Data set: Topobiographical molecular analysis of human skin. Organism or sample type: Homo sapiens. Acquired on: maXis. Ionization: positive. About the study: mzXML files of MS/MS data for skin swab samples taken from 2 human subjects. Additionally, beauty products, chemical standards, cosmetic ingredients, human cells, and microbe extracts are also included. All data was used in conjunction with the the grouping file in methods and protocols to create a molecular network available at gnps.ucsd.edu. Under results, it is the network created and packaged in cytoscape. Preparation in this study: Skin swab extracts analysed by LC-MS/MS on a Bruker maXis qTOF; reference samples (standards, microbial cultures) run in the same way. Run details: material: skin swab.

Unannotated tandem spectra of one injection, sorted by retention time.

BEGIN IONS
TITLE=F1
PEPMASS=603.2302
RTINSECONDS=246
96.082 5
105.034 5
106.956 7
107.055 5
117.068 9
119.086 11
123.076 5
131.081 5
156.060 5
157.098 6
164.081 5
167.085 6
169.101 5
177.087 6
187.097 5
201.125 5
227.158 6
261.108 41
262.111 6
269.104 6
277.220 6
283.073 5
284.171 5
351.178 5
352.163 5
363.126 5
365.134 100
365.195 9
366.138 32
383.149 5
479.162 5
523.748 9
530.838 6
538.146 5
551.735 7
594.788 5
END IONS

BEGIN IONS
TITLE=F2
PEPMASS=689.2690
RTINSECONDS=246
121.108 81
123.080 63
131.081 60
148.088 65
149.058 84
156.071 74
163.078 86
173.088 60
211.102 65
251.096 95
299.677 67
307.188 70
324.174 63
343.153 60
349.203 70
360.226 60
405.480 63
418.721 60
435.204 79
438.298 70
512.506 60
515.278 63
522.579 79
550.736 60
561.237 100
562.259 60
574.926 63
578.340 60
602.342 60
620.709 65
644.894 65
650.318 81
651.323 70
652.739 60
672.127 74
685.346 77
END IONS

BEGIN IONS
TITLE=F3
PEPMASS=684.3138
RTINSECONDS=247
101.057 9
111.042 55
127.074 10
155.068 100
156.071 18
173.080 58
174.083 15
217.106 81
235.114 9
261.128 13
313.683 8
323.166 58
324.170 20
337.102 10
338.105 8
345.151 12
353.228 26
366.134 15
370.196 9
389.174 23
390.173 9
433.207 96
434.209 29
435.213 11
451.219 26
477.229 15
478.235 11
539.269 17
561.252 39
562.252 16
605.281 22
649.308 92
650.308 34
651.305 14
667.315 38
668.316 18
END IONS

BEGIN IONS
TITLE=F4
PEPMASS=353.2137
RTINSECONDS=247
91.054 32
93.066 29
101.064 27
105.036 26
106.041 32
124.046 27
125.027 29
155.066 26
161.095 27
163.024 32
169.962 26
196.131 26
211.059 26
214.081 40
219.133 33
233.150 34
257.153 27
261.099 27
264.150 29
267.163 32
269.100 32
274.100 30
288.916 34
289.111 100
291.110 29
297.143 25
300.096 33
302.101 26
317.185 36
322.137 51
326.175 29
332.209 26
338.658 27
350.925 26
351.215 96
END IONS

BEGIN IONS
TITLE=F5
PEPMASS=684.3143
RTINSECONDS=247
111.043 27
127.075 16
137.058 17
155.069 71
156.077 17
173.079 54
183.112 12
217.108 40
261.132 19
262.136 14
297.684 14
323.167 42
333.171 13
338.108 22
353.228 67
389.182 23
390.205 19
433.204 83
434.211 62
435.435 14
448.083 12
451.214 14
489.963 13
501.842 12
514.273 13
539.275 21
553.333 13
561.258 14
605.273 15
606.279 16
649.306 100
650.313 62
651.301 19
667.314 34
669.318 15
682.392 14
END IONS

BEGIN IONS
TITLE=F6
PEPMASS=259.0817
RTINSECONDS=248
91.054 39
101.060 43
103.075 31
105.034 30
106.085 28
117.091 31
127.109 36
133.103 41
135.076 61
145.086 39
154.077 36
163.072 36
163.100 36
164.076 56
173.077 38
175.151 36
177.125 33
181.052 34
187.176 39
199.167 100
200.175 25
209.147 25
215.201 33
217.031 36
229.139 31
242.247 36
243.164 33
257.102 41
257.243 61
END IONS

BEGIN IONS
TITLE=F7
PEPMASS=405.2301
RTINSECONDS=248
105.071 4
107.084 8
125.096 4
142.996 3
151.050 3
154.003 3
157.084 3
159.030 3
163.074 3
171.098 10
180.147 3
189.109 11
190.115 4
199.131 6
200.141 4
203.137 3
207.030 3
212.097 3
217.102 3
217.142 18
225.011 3
227.127 30
228.125 4
235.166 3
242.136 3
245.136 37
246.136 8
270.986 3
277.144 3
314.215 3
347.191 3
369.225 29
370.228 6
387.235 100
388.238 21
389.245 4
END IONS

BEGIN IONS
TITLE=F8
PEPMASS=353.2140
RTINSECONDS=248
109.059 20
141.091 20
145.017 18
149.057 18
151.106 20
163.113 23
164.966 21
174.132 25
177.041 22
177.123 17
186.090 17
193.083 21
194.110 23
198.080 18
222.098 17
236.080 21
251.049 22
257.191 18
273.051 18
289.107 22
290.117 20
291.043 43
300.100 23
300.124 29
305.098 18
309.171 17
309.202 34
310.164 21
314.074 18
315.199 24
322.651 25
323.058 17
330.061 19
333.200 20
351.173 15
351.215 100
END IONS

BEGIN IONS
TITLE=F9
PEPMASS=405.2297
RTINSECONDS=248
111.043 6
129.051 5
143.104 6
157.086 15
163.072 13
171.101 20
190.111 6
199.132 6
215.123 6
217.106 15
217.141 18
218.149 5
224.093 5
227.127 25
228.132 5
241.067 5
243.102 5
245.137 31
246.136 12
247.095 5
263.150 8
275.211 5
285.167 8
293.200 9
359.163 5
365.139 11
369.133 6
369.224 27
370.230 8
382.907 6
383.226 6
385.260 10
387.171 5
387.235 100
388.238 32
403.195 6
END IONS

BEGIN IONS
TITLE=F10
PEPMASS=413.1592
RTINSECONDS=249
91.058 80
115.052 55
121.066 53
121.105 50
123.041 53
127.074 57
137.056 65
153.048 68
178.063 50
187.149 65
192.035 50
193.047 50
194.074 53
197.012 50
197.129 78
203.112 57
217.083 100
218.118 50
221.117 63
239.089 53
241.134 55
243.077 53
263.230 53
281.216 55
295.192 53
310.108 55
318.132 63
341.239 78
345.209 55
358.101 53
360.241 63
375.713 68
379.245 55
381.217 92
395.236 95
411.236 73
END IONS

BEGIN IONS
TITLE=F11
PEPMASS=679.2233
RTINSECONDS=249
105.068 5
116.065 5
119.049 6
119.083 7
122.088 6
130.073 6
170.100 5
188.126 5
197.135 6
201.122 6
215.154 7
234.129 5
235.137 5
315.181 5
333.202 5
337.102 60
338.108 9
339.118 5
353.242 5
365.136 100
365.189 7
366.138 25
367.137 7
371.164 5
383.230 6
402.427 6
414.663 5
444.098 5
468.955 5
483.270 5
498.467 7
500.831 5
507.971 6
536.735 6
627.348 7
677.379 5
END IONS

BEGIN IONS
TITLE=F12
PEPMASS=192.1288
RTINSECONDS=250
91.052 12
97.988 3
98.949 4
100.073 3
101.074 4
105.032 8
105.973 3
117.068 3
119.047 100
120.053 18
121.090 3
121.971 3
133.101 4
135.113 3
136.119 3
137.061 3
139.983 3
149.040 3
149.965 3
150.091 3
151.027 3
151.120 3
161.058 8
161.090 3
167.979 4
169.033 3
173.092 6
177.168 4
181.098 3
185.038 3
190.125 3
END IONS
